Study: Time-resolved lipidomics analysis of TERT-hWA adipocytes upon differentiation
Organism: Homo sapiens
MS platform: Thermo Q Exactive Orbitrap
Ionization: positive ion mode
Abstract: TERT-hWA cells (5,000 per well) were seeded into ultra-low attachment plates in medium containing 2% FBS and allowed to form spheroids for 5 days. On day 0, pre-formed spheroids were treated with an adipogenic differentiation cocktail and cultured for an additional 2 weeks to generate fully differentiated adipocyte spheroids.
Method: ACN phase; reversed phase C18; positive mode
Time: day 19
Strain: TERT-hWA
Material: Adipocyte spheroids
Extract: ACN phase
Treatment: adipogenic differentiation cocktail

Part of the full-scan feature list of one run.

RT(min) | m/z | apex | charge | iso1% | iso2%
9.50 | 297.185 | 6.8e4 | - | - | -
9.50 | 714.544 | 5.5e4 | - | - | -
9.50 | 400.234 | 3.5e4 | - | - | -
9.50 | 400.828 | 3.1e4 | - | - | -
9.50 | 414.313 | 3.0e4 | - | - | -
9.50 | 432.919 | 3.0e4 | - | - | -
9.54 | 728.267 | 7.3e4 | - | - | -
9.54 | 348.991 | 4.5e4 | - | - | -
9.54 | 283.153 | 4.4e4 | - | - | -
9.54 | 431.239 | 4.0e4 | - | - | -
9.54 | 709.826 | 3.9e4 | - | - | -
9.54 | 787.842 | 3.7e4 | - | - | -
9.54 | 777.813 | 3.4e4 | - | - | -
9.54 | 309.131 | 3.2e4 | - | - | -
9.54 | 402.825 | 2.9e4 | - | - | -
9.54 | 582.863 | 2.7e4 | - | - | -
9.59 | 760.823 | 1.2e5 | - | - | -
9.59 | 626.845 | 6.8e4 | - | - | -
9.59 | 690.543 | 6.1e4 | - | - | -
9.59 | 640.588 | 6.0e4 | - | - | -
9.59 | 651.868 | 5.4e4 | - | - | -
9.59 | 906.827 | 5.2e4 | - | - | -
9.59 | 391.108 | 4.0e4 | - | - | -
9.59 | 327.178 | 3.7e4 | - | - | -
9.59 | 468.891 | 3.6e4 | - | - | -
9.59 | 292.864 | 3.5e4 | - | - | -
9.59 | 283.116 | 3.3e4 | - | - | -
9.63 | 702.864 | 1.8e5 | - | - | -
9.63 | 770.852 | 1.2e5 | - | - | -
9.63 | 515.893 | 9.2e4 | - | - | -
9.63 | 838.839 | 7.9e4 | - | - | -
9.63 | 583.880 | 7.5e4 | - | - | -
9.63 | 271.116 | 6.4e4 | - | - | -
9.63 | 573.851 | 6.2e4 | - | - | -
9.63 | 896.798 | 5.9e4 | - | - | -
9.63 | 429.262 | 5.9e4 | - | - | -
9.63 | 964.786 | 4.2e4 | - | - | -
9.63 | 359.242 | 4.2e4 | - | - | -
9.63 | 385.184 | 4.1e4 | - | - | -
9.63 | 399.251 | 3.8e4 | - | - | -
9.63 | 278.269 | 3.5e4 | - | - | -
9.68 | 378.901 | 6.2e4 | - | - | -
9.68 | 381.189 | 3.3e4 | - | - | -
9.72 | 446.888 | 6.1e4 | - | - | -
9.72 | 331.223 | 4.3e4 | - | - | -
9.77 | 716.557 | 5.3e4 | - | - | -
9.77 | 335.221 | 4.1e4 | - | - | -
9.81 | 714.506 | 9.6e4 | 1 | 61 | -
9.81 | 818.587 | 6.2e4 | - | - | -
9.81 | 251.127 | 4.3e4 | - | - | -
9.81 | 283.226 | 3.7e4 | - | - | -
9.86 | 722.511 | 1.7e5 | 1 | 50 | -
9.86 | 896.605 | 1.1e5 | 1 | 61 | -
9.86 | 874.486 | 1.1e5 | - | - | -
9.86 | 252.998 | 5.0e4 | - | - | -
9.86 | 541.451 | 4.3e4 | - | - | -
9.86 | 268.176 | 4.1e4 | - | - | -
9.86 | 310.223 | 4.1e4 | - | - | -
9.86 | 861.533 | 4.0e4 | - | - | -
9.90 | 1026.485 | 1.7e5 | 1 | 48 | -
9.90 | 834.600 | 1.6e5 | 1 | 45 | -
9.90 | 852.502 | 1.2e5 | - | - | -
9.90 | 759.627 | 1.0e5 | - | - | -
9.90 | 738.592 | 9.9e4 | - | - | -
9.90 | 352.233 | 5.3e4 | - | - | -
9.90 | 251.164 | 4.9e4 | - | - | -
9.90 | 517.427 | 4.1e4 | - | - | -
9.90 | 1162.459 | 4.1e4 | - | - | -
9.95 | 740.044 | 1.6e5 | 2 | 83 | -
9.95 | 746.592 | 1.5e5 | 2 | 88 | -
9.95 | 838.494 | 1.3e5 | - | - | -
9.95 | 793.545 | 1.3e5 | 1 | 56 | -
9.95 | 880.483 | 1.1e5 | - | - | -
9.95 | 823.025 | 9.0e4 | - | - | -
9.95 | 796.526 | 8.4e4 | - | - | -
9.95 | 742.030 | 8.1e4 | - | - | -
9.95 | 856.517 | 7.8e4 | - | - | -
9.95 | 948.468 | 7.7e4 | - | - | -
9.95 | 1094.471 | 7.6e4 | - | - | -
9.95 | 1016.456 | 6.0e4 | - | - | -
9.95 | 729.055 | 5.1e4 | - | - | -
9.95 | 557.446 | 4.8e4 | - | - | -
9.95 | 260.150 | 4.2e4 | - | - | -
9.99 | 830.567 | 1.4e5 | 1 | 64 | -
9.99 | 792.551 | 9.6e4 | - | - | -
9.99 | 828.472 | 9.0e4 | - | - | -
9.99 | 896.462 | 8.7e4 | - | - | -
9.99 | 872.538 | 6.2e4 | - | - | -
9.99 | 286.202 | 5.2e4 | - | - | -
9.99 | 689.690 | 4.1e4 | - | - | -
9.99 | 271.153 | 3.7e4 | - | - | -
10.04 | 760.485 | 1.7e5 | - | - | -
10.04 | 729.524 | 1.3e5 | - | - | -
10.04 | 660.498 | 1.2e5 | - | - | -
10.04 | 299.258 | 5.0e4 | - | - | -
10.04 | 610.186 | 3.9e4 | - | - | -
10.08 | 744.505 | 1.6e5 | 2 | 122 | -
10.08 | 906.607 | 1.3e5 | - | - | -
10.08 | 549.488 | 1.3e5 | - | - | -
10.08 | 729.593 | 1.3e5 | - | - | -
10.08 | 784.486 | 1.0e5 | - | - | -
10.08 | 1006.421 | 9.4e4 | - | - | -
10.08 | 792.427 | 9.0e4 | - | - | -
10.08 | 664.493 | 7.5e4 | - | - | -
10.08 | 778.497 | 6.9e4 | - | - | -
10.08 | 290.160 | 5.3e4 | - | - | -
10.08 | 516.426 | 5.0e4 | - | - | -
10.08 | 299.147 | 4.8e4 | - | - | -
10.08 | 348.238 | 4.3e4 | - | - | -
10.08 | 283.175 | 4.1e4 | - | - | -
10.13 | 281.165 | 6.8e4 | - | - | -
10.13 | 303.290 | 5.6e4 | - | - | -
10.13 | 384.347 | 5.5e4 | - | - | -
10.13 | 349.060 | 5.3e4 | - | - | -
10.13 | 286.274 | 5.2e4 | - | - | -
10.13 | 258.170 | 5.0e4 | - | - | -
10.13 | 276.119 | 3.8e4 | - | - | -
10.13 | 277.142 | 3.5e4 | - | - | -
10.17 | 722.556 | 1.2e5 | - | - | -
10.17 | 700.572 | 1.2e5 | - | - | -
10.17 | 404.264 | 4.8e4 | - | - | -
10.17 | 330.264 | 3.7e4 | - | - | -
10.22 | 327.142 | 4.9e4 | - | - | -
10.22 | 295.115 | 4.6e4 | - | - | -
10.22 | 293.173 | 4.6e4 | - | - | -
10.22 | 360.238 | 4.4e4 | - | - | -
10.22 | 377.326 | 3.9e4 | - | - | -
10.26 | 350.218 | 6.0e4 | - | - | -
10.26 | 369.888 | 5.1e4 | - | - | -
10.26 | 251.164 | 4.3e4 | - | - | -
10.26 | 327.178 | 4.1e4 | - | - | -
10.26 | 271.227 | 4.0e4 | - | - | -
10.26 | 269.075 | 4.0e4 | - | - | -
10.26 | 336.238 | 4.0e4 | - | - | -
10.26 | 274.881 | 3.9e4 | - | - | -
10.31 | 334.223 | 6.6e4 | - | - | -
10.31 | 682.805 | 5.5e4 | - | - | -
10.31 | 505.863 | 5.0e4 | - | - | -
10.31 | 583.880 | 5.0e4 | - | - | -
10.31 | 640.833 | 4.7e4 | - | - | -
10.31 | 548.829 | 4.6e4 | - | - | -
10.31 | 409.234 | 4.2e4 | - | - | -
10.35 | 494.830 | 5.8e4 | - | - | -
10.35 | 882.604 | 4.7e4 | - | - | -
10.35 | 359.254 | 4.7e4 | - | - | -
10.35 | 285.131 | 4.4e4 | - | - | -
10.40 | 304.212 | 5.2e4 | - | - | -
10.40 | 373.139 | 4.2e4 | - | - | -
10.40 | 283.190 | 3.6e4 | - | - | -
10.40 | 322.295 | 3.5e4 | - | - | -
10.44 | 754.074 | 1.6e5 | - | - | -
10.44 | 388.255 | 4.8e4 | - | - | -
10.44 | 380.280 | 4.4e4 | - | - | -
10.49 | 1047.549 | 1.6e5 | 1 | 43 | -
10.49 | 753.503 | 1.5e5 | 1 | 47 | -
10.49 | 753.847 | 1.3e5 | - | - | -
10.49 | 873.568 | 1.3e5 | - | - | -
10.49 | 877.576 | 1.1e5 | - | - | -
10.49 | 698.516 | 9.0e4 | - | - | -
10.49 | 739.228 | 6.8e4 | - | - | -
10.49 | 753.363 | 6.1e4 | - | - | -
10.49 | 1183.522 | 5.7e4 | - | - | -
10.49 | 727.570 | 5.1e4 | - | - | -
10.49 | 276.181 | 4.7e4 | - | - | -
10.49 | 389.346 | 4.2e4 | - | - | -
10.49 | 480.353 | 4.0e4 | - | - | -
10.53 | 685.552 | 1.7e5 | 1 | 48 | -
10.53 | 810.089 | 1.5e5 | - | - | -
10.53 | 901.543 | 1.5e5 | 1 | 37 | -
10.53 | 895.548 | 1.3e5 | 1 | 31 | -
10.53 | 1151.896 | 1.2e5 | 2 | 122 | -
10.53 | 969.531 | 1.0e5 | 1 | 53 | -
10.53 | 490.426 | 9.6e4 | - | - | -
10.53 | 764.102 | 8.8e4 | - | - | -
10.53 | 912.069 | 7.6e4 | - | - | -
10.53 | 316.212 | 5.9e4 | - | - | -
10.53 | 773.221 | 5.5e4 | - | - | -
10.53 | 705.238 | 4.7e4 | - | - | -
10.53 | 328.248 | 3.7e4 | - | - | -
10.58 | 513.371 | 1.8e5 | - | - | -
10.58 | 772.585 | 1.8e5 | 1 | 67 | -
10.58 | 842.579 | 1.7e5 | - | - | -
10.58 | 492.442 | 1.5e5 | - | - | -
10.58 | 1115.534 | 1.0e5 | 1 | 45 | -
10.58 | 775.669 | 1.0e5 | - | - | -
10.58 | 775.522 | 9.7e4 | - | - | -
10.58 | 859.562 | 8.9e4 | - | - | -
10.58 | 775.536 | 7.8e4 | - | - | -
10.58 | 462.147 | 7.4e4 | - | - | -
10.58 | 764.561 | 7.4e4 | - | - | -
10.58 | 1037.519 | 6.7e4 | - | - | -
10.58 | 615.487 | 4.9e4 | - | - | -
10.58 | 253.216 | 4.8e4 | - | - | -
10.58 | 278.269 | 4.1e4 | - | - | -
10.62 | 768.549 | 1.3e5 | - | - | -
10.62 | 720.554 | 1.3e5 | 1 | 56 | -
10.62 | 754.708 | 1.2e5 | - | - | -
10.62 | 717.592 | 1.0e5 | - | - | -
10.62 | 531.441 | 8.4e4 | - | - | -
10.62 | 553.423 | 7.6e4 | - | - | -
10.62 | 739.549 | 7.4e4 | - | - | -
10.62 | 554.427 | 4.5e4 | - | - | -
10.62 | 415.186 | 4.3e4 | - | - | -
10.62 | 316.176 | 3.9e4 | - | - | -
10.67 | 710.561 | 1.3e5 | - | - | -
10.67 | 411.173 | 5.3e4 | - | - | -
10.67 | 576.500 | 5.3e4 | - | - | -
10.67 | 328.321 | 4.0e4 | - | - | -
10.71 | 774.254 | 1.5e5 | - | - | -
10.71 | 393.288 | 8.5e4 | - | - | -
10.71 | 391.107 | 7.1e4 | - | - | -
10.71 | 420.260 | 4.9e4 | - | - | -
10.71 | 541.452 | 3.9e4 | - | - | -
10.76 | 556.494 | 1.3e5 | - | - | -
10.76 | 572.489 | 6.1e4 | - | - | -
10.76 | 324.275 | 4.3e4 | - | - | -
10.80 | 854.450 | 1.5e5 | - | - | -
10.80 | 663.501 | 1.5e5 | - | - | -
10.80 | 745.495 | 1.5e5 | 1 | 61 | -
10.80 | 685.498 | 1.2e5 | - | - | -
10.80 | 452.278 | 7.7e4 | - | - | -
10.80 | 922.440 | 6.6e4 | - | - | -
10.85 | 721.508 | 1.8e5 | - | - | -
10.85 | 792.606 | 1.6e5 | 1 | 74 | 44
10.85 | 753.423 | 1.4e5 | - | - | -
10.85 | 796.527 | 1.1e5 | - | - | -
10.85 | 777.568 | 9.8e4 | - | - | -
10.85 | 448.350 | 4.1e4 | - | - | -
10.85 | 327.382 | 3.8e4 | - | - | -
10.89 | 580.495 | 6.7e4 | - | - | -
10.94 | 585.450 | 1.2e5 | 1 | 46 | -
10.94 | 608.526 | 1.1e5 | 1 | 45 | -
10.94 | 670.152 | 8.8e4 | - | - | -
10.94 | 489.395 | 6.4e4 | - | - | -
10.94 | 270.316 | 5.0e4 | - | - | -
10.94 | 480.354 | 4.8e4 | - | - | -
10.94 | 694.834 | 4.6e4 | - | - | -
10.99 | 768.590 | 9.0e4 | - | - | -
10.99 | 301.900 | 4.2e4 | - | - | -
10.99 | 400.233 | 3.9e4 | - | - | -
11.03 | 740.557 | 9.8e4 | 1 | 67 | -
11.03 | 906.827 | 5.9e4 | - | - | -
11.03 | 456.231 | 5.3e4 | - | - | -
11.03 | 640.834 | 4.9e4 | - | - | -
11.03 | 668.620 | 4.9e4 | - | - | -
11.03 | 312.253 | 3.8e4 | - | - | -
11.08 | 499.905 | 4.5e4 | - | - | -
11.08 | 684.805 | 4.3e4 | - | - | -
11.12 | 271.033 | 4.7e4 | - | - | -
11.12 | 641.838 | 4.5e4 | - | - | -
11.12 | 332.916 | 4.1e4 | - | - | -
11.12 | 409.272 | 4.1e4 | - | - | -
11.12 | 455.314 | 4.0e4 | - | - | -
11.17 | 269.075 | 4.7e4 | - | - | -
11.17 | 299.258 | 4.0e4 | - | - | -
11.17 | 769.594 | 4.0e4 | - | - | -
11.17 | 444.287 | 3.6e4 | - | - | -
11.21 | 518.516 | 6.2e4 | - | - | -
11.21 | 576.557 | 4.7e4 | - | - | -
11.21 | 630.806 | 3.6e4 | - | - | -
11.26 | 560.472 | 1.1e5 | - | - | -
11.26 | 876.570 | 7.5e4 | - | - | -
11.26 | 328.321 | 4.8e4 | - | - | -
11.26 | 327.178 | 3.7e4 | - | - | -
11.30 | 532.441 | 1.8e5 | - | - | -
11.30 | 616.817 | 5.1e4 | - | - | -
11.35 | 766.536 | 1.7e5 | 1 | 42 | -
11.35 | 760.679 | 1.1e5 | - | - | -
11.35 | 986.530 | 1.0e5 | 1 | 63 | -
11.35 | 624.521 | 9.7e4 | - | - | -
11.35 | 779.081 | 8.6e4 | 2 | 94 | -
11.35 | 867.547 | 8.2e4 | - | - | -
11.35 | 788.517 | 6.4e4 | - | - | -
11.35 | 1054.519 | 6.1e4 | - | - | -
11.35 | 760.699 | 5.3e4 | - | - | -
11.35 | 342.301 | 4.6e4 | - | - | -
11.39 | 840.526 | 1.5e5 | 1 | 45 | 31
11.39 | 832.584 | 8.3e4 | 1 | 61 | -
11.39 | 629.477 | 8.1e4 | - | - | -
11.39 | 360.311 | 4.3e4 | - | - | -
11.43 | 771.574 | 1.0e5 | 2 | 99 | -
11.43 | 1034.456 | 6.6e4 | - | - | -
11.43 | 908.514 | 6.5e4 | - | - | -
11.43 | 772.535 | 6.3e4 | - | - | -
11.43 | 406.330 | 3.8e4 | - | - | -
11.48 | 830.491 | 1.8e5 | 1 | 46 | -
11.48 | 898.478 | 1.1e5 | 1 | 49 | -
11.48 | 824.536 | 7.4e4 | - | - | -
11.48 | 966.467 | 7.1e4 | - | - | -
11.48 | 858.600 | 6.0e4 | - | - | -
11.48 | 820.462 | 5.9e4 | - | - | -
11.48 | 795.573 | 5.3e4 | - | - | -
11.52 | 812.519 | 1.1e5 | - | - | -
11.52 | 692.522 | 6.1e4 | - | - | -
11.52 | 276.181 | 3.7e4 | - | - | -
11.61 | 283.191 | 3.8e4 | - | - | -
11.61 | 271.227 | 3.7e4 | - | - | -
11.66 | 738.624 | 7.2e4 | - | - | -
11.66 | 297.131 | 3.8e4 | - | - | -
11.70 | 752.561 | 1.5e5 | 1 | 44 | -
11.70 | 557.446 | 4.3e4 | - | - | -
11.75 | 257.137 | 3.7e4 | - | - | -
11.79 | 320.244 | 3.8e4 | - | - | -
11.84 | 748.586 | 6.6e4 | - | - | -
11.84 | 312.253 | 3.9e4 | - | - | -
11.88 | 572.848 | 8.2e4 | - | - | -
11.88 | 426.842 | 7.9e4 | - | - | -
11.88 | 494.830 | 7.2e4 | - | - | -
11.93 | 1096.048 | 1.7e5 | 1 | 63 | -
11.93 | 610.626 | 1.5e5 | 1 | 50 | -
11.93 | 596.611 | 1.1e5 | - | - | -
11.93 | 949.796 | 8.3e4 | 1 | 62 | -
11.97 | 368.883 | 1.6e5 | - | - | -
11.97 | 318.228 | 5.6e4 | - | - | -
11.97 | 562.819 | 5.5e4 | - | - | -
11.97 | 708.821 | 5.2e4 | - | - | -
11.97 | 286.275 | 4.4e4 | - | - | -
12.02 | 532.531 | 7.5e4 | - | - | -
12.02 | 640.835 | 6.4e4 | - | - | -
12.02 | 800.618 | 6.2e4 | - | - | -
12.02 | 513.372 | 5.4e4 | - | - | -
12.02 | 468.891 | 4.6e4 | - | - | -
12.02 | 541.451 | 4.3e4 | - | - | -
12.06 | 750.539 | 1.4e5 | - | - | -
12.06 | 772.524 | 7.7e4 | - | - | -
12.06 | 352.249 | 4.4e4 | - | - | -
12.11 | 1147.330 | 9.1e4 | - | - | -
12.11 | 631.471 | 9.1e4 | - | - | -
12.11 | 776.807 | 4.4e4 | - | - | -
12.15 | 474.489 | 6.8e4 | - | - | -
12.15 | 350.218 | 5.0e4 | - | - | -
12.15 | 834.599 | 4.6e4 | - | - | -
12.19 | 612.558 | 9.1e4 | - | - | -
12.19 | 549.489 | 8.3e4 | - | - | -
12.19 | 766.575 | 6.3e4 | - | - | -
12.19 | 384.348 | 3.9e4 | - | - | -
12.19 | 360.312 | 3.8e4 | - | - | -
12.24 | 563.466 | 1.7e5 | 1 | 33 | -
12.24 | 814.497 | 1.2e5 | - | - | -
12.24 | 882.483 | 6.5e4 | - | - | -
12.24 | 753.561 | 4.9e4 | - | - | -
12.24 | 352.234 | 4.9e4 | - | - | -
12.24 | 320.244 | 4.1e4 | - | - | -
12.24 | 408.312 | 4.0e4 | - | - | -
12.24 | 375.067 | 3.5e4 | - | - | -
12.28 | 724.491 | 1.0e5 | - | - | -
12.28 | 717.388 | 8.0e4 | - | - | -
12.33 | 641.513 | 1.3e5 | - | - | -
12.33 | 636.558 | 1.1e5 | - | - | -
12.33 | 747.170 | 1.0e5 | 3 | 120 | -
12.33 | 748.168 | 5.0e4 | - | - | -
12.37 | 415.186 | 5.0e4 | - | - | -
12.37 | 281.137 | 4.0e4 | - | - | -
12.37 | 373.070 | 3.7e4 | - | - | -
12.37 | 276.181 | 3.5e4 | - | - | -
12.42 | 772.622 | 1.5e5 | 1 | 45 | -
12.46 | 436.871 | 1.3e5 | - | - | -
12.46 | 359.255 | 5.5e4 | - | - | -
12.46 | 838.633 | 4.7e4 | - | - | -
12.46 | 297.132 | 3.9e4 | - | - | -
12.51 | 698.794 | 4.3e4 | - | - | -
12.51 | 265.180 | 4.0e4 | - | - | -
12.51 | 557.447 | 3.8e4 | - | - | -
12.51 | 309.284 | 3.7e4 | - | - | -
12.55 | 717.564 | 4.7e4 | - | - | -
12.55 | 816.646 | 4.2e4 | - | - | -
12.55 | 431.238 | 4.1e4 | - | - | -
12.55 | 265.143 | 3.9e4 | - | - | -
12.55 | 346.033 | 3.2e4 | - | - | -
12.60 | 770.571 | 1.2e5 | - | - | -
12.60 | 630.806 | 4.7e4 | - | - | -
12.60 | 768.589 | 4.6e4 | - | - | -
12.60 | 322.296 | 3.6e4 | - | - | -
12.60 | 397.184 | 3.5e4 | - | - | -
12.60 | 344.035 | 3.5e4 | - | - | -
12.65 | 673.482 | 1.7e5 | - | - | -
12.65 | 680.584 | 1.3e5 | 1 | 59 | -
12.65 | 297.169 | 3.6e4 | - | - | -
12.65 | 316.176 | 3.6e4 | - | - | -
12.65 | 489.877 | 3.5e4 | - | - | -
12.69 | 355.282 | 3.7e4 | - | - | -
12.74 | 814.633 | 1.3e5 | - | - | -
12.74 | 400.234 | 4.4e4 | - | - | -
12.83 | 654.568 | 1.3e5 | 1 | 38 | -
12.83 | 647.466 | 1.2e5 | 1 | 42 | -
12.83 | 720.591 | 7.4e4 | 1 | 49 | -
12.87 | 302.233 | 3.9e4 | - | - | -
12.92 | 768.553 | 9.4e4 | - | - | -
12.92 | 309.131 | 4.1e4 | - | - | -
12.92 | 427.247 | 3.9e4 | - | - | -
12.96 | 812.674 | 1.4e5 | 1 | 31 | -
12.96 | 309.168 | 4.2e4 | - | - | -
13.01 | 815.637 | 6.8e4 | - | - | -
13.01 | 488.505 | 6.8e4 | - | - | -
13.01 | 360.312 | 4.4e4 | - | - | -
13.01 | 312.253 | 4.1e4 | - | - | -
13.01 | 311.184 | 4.0e4 | - | - | -
13.01 | 326.269 | 3.9e4 | - | - | -
13.06 | 309.284 | 4.3e4 | - | - | -
13.06 | 381.342 | 3.2e4 | - | - | -
